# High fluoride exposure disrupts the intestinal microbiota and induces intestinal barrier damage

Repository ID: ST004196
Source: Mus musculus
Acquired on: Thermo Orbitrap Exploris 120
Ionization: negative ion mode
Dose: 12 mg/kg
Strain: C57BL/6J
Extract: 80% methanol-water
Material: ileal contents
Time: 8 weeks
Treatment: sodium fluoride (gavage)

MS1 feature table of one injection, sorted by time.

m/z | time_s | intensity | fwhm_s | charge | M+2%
241.9213 | 46 | 4.5e5 | 6 | - | -
128.0351 | 46 | 1.3e6 | 5 | 1 | -
209.8335 | 46 | 1.1e6 | 8 | - | -
225.9862 | 46 | 3.7e5 | 6 | - | -
280.0103 | 46 | 4.6e5 | 9 | - | -
102.9566 | 47 | 8.8e5 | 11 | - | -
243.9564 | 47 | 3.6e5 | 9 | - | -
329.0113 | 47 | 1.6e6 | 13 | 1 | 12
191.9944 | 47 | 3.4e5 | 8 | - | -
160.0612 | 48 | 4.2e5 | 5 | - | -
217.8830 | 48 | 3.5e5 | 4 | - | -
146.9827 | 48 | 5.7e5 | 3 | - | -
399.0454 | 48 | 4.8e5 | 10 | - | -
269.0873 | 48 | 3.9e5 | 4 | - | -
208.9532 | 49 | 3.7e5 | 4 | - | -
125.8729 | 49 | 3.2e5 | 8 | - | -
188.0561 | 49 | 3.2e5 | 6 | - | -
255.8217 | 50 | 3.8e5 | 8 | - | -
218.9819 | 50 | 3.2e5 | 4 | - | -
75.0086 | 50 | 1.7e6 | 11 | - | -
273.0723 | 50 | 6.8e5 | 9 | - | -
287.9849 | 51 | 8.6e5 | 9 | - | -
227.0669 | 51 | 3.4e5 | 9 | - | -
257.8186 | 51 | 4.0e5 | 7 | - | -
112.9854 | 52 | 1.3e6 | 10 | - | -
164.9270 | 52 | 5.1e5 | 11 | - | -
306.9984 | 52 | 5.1e5 | 9 | - | -
225.8969 | 52 | 3.6e5 | 7 | - | -
217.8652 | 52 | 4.7e5 | 5 | - | -
391.9954 | 52 | 3.9e5 | 10 | 1 | -
215.8682 | 52 | 7.9e5 | 6 | - | -
207.9309 | 53 | 3.2e5 | 6 | - | -
224.0230 | 53 | 3.6e5 | 3 | - | -
180.8993 | 54 | 4.1e5 | 7 | - | -
75.0086 | 54 | 2.0e6 | 4 | 1 | -
235.9257 | 54 | 8.0e5 | 6 | - | -
290.0877 | 54 | 1.8e6 | 4 | 1 | -
218.8169 | 54 | 4.7e5 | 3 | - | -
220.8138 | 54 | 4.5e5 | 3 | - | -
188.9354 | 55 | 3.3e5 | 4 | - | -
174.9558 | 55 | 1.4e6 | 7 | 1 | -
254.9812 | 55 | 1.0e6 | 4 | 1 | 6
185.8450 | 55 | 9.7e5 | 3 | - | -
146.9383 | 55 | 4.2e5 | 6 | - | -
183.8480 | 55 | 1.5e6 | 3 | - | -
190.9280 | 55 | 8.3e5 | 6 | - | -
251.9728 | 56 | 5.2e5 | 2 | - | -
203.0670 | 56 | 1.6e6 | 2 | - | -
262.0015 | 56 | 1.3e6 | 2 | - | -
150.0419 | 56 | 1.2e6 | 1 | - | -
281.9855 | 56 | 1.1e6 | 2 | - | -
195.0293 | 56 | 1.5e6 | 2 | - | -
217.0826 | 56 | 1.4e6 | 3 | 1 | -
126.9527 | 56 | 1.2e6 | 3 | - | -
205.0285 | 56 | 7.5e5 | 2 | - | -
103.0035 | 56 | 7.4e5 | 3 | - | -
262.0247 | 56 | 7.3e5 | 1 | - | -
101.0242 | 56 | 1.3e6 | 94 | - | -
170.9424 | 56 | 7.6e5 | 3 | - | -
301.0418 | 56 | 6.2e5 | 1 | - | -
295.0599 | 56 | 5.5e5 | 2 | - | -
187.1084 | 56 | 5.4e5 | 2 | - | -
192.0333 | 56 | 5.4e5 | 2 | - | -
299.0007 | 56 | 4.8e5 | 2 | - | -
430.0548 | 56 | 4.5e5 | 1 | - | -
206.9966 | 56 | 3.6e5 | 1 | - | -
194.9965 | 56 | 3.3e5 | 6 | - | -
174.0405 | 57 | 2.6e6 | 1 | - | -
116.0351 | 57 | 2.3e6 | 2 | - | -
236.0230 | 57 | 2.2e6 | 1 | 1 | -
210.0074 | 57 | 2.1e6 | 1 | - | -
470.0252 | 57 | 1.8e6 | 1 | 1 | -
292.0351 | 57 | 1.7e6 | 2 | - | -
313.0421 | 57 | 1.5e6 | 1 | 1 | -
209.0122 | 57 | 1.5e6 | 1 | - | -
187.0721 | 57 | 1.3e6 | 2 | - | -
459.0454 | 57 | 1.2e6 | 1 | 1 | -
122.0245 | 57 | 1.2e6 | 2 | - | -
234.0074 | 57 | 1.0e6 | 2 | - | -
271.9901 | 57 | 1.0e6 | 2 | - | -
168.0178 | 57 | 8.2e5 | 1 | - | -
261.0723 | 57 | 8.1e5 | 1 | - | -
231.0982 | 57 | 7.8e5 | 2 | - | -
271.0488 | 57 | 7.6e5 | 1 | - | -
251.0226 | 57 | 7.5e5 | 2 | - | -
411.0899 | 57 | 6.9e5 | 1 | - | -
124.0149 | 57 | 6.9e5 | 2 | - | -
363.0576 | 57 | 6.7e5 | 1 | - | -
175.0721 | 57 | 6.2e5 | 1 | - | -
289.0672 | 57 | 6.0e5 | 2 | - | -
342.0680 | 57 | 5.8e5 | 1 | - | -
222.0439 | 57 | 5.2e5 | 2 | - | -
404.0505 | 57 | 5.2e5 | 1 | - | -
320.0439 | 57 | 4.9e5 | 2 | - | -
357.0306 | 57 | 4.7e5 | 1 | - | -
315.0313 | 57 | 4.6e5 | 1 | - | -
378.0354 | 57 | 4.5e5 | 1 | - | -
231.0619 | 57 | 4.2e5 | 1 | - | -
239.0228 | 57 | 4.1e5 | 1 | - | -
332.1094 | 57 | 3.9e5 | 1 | - | -
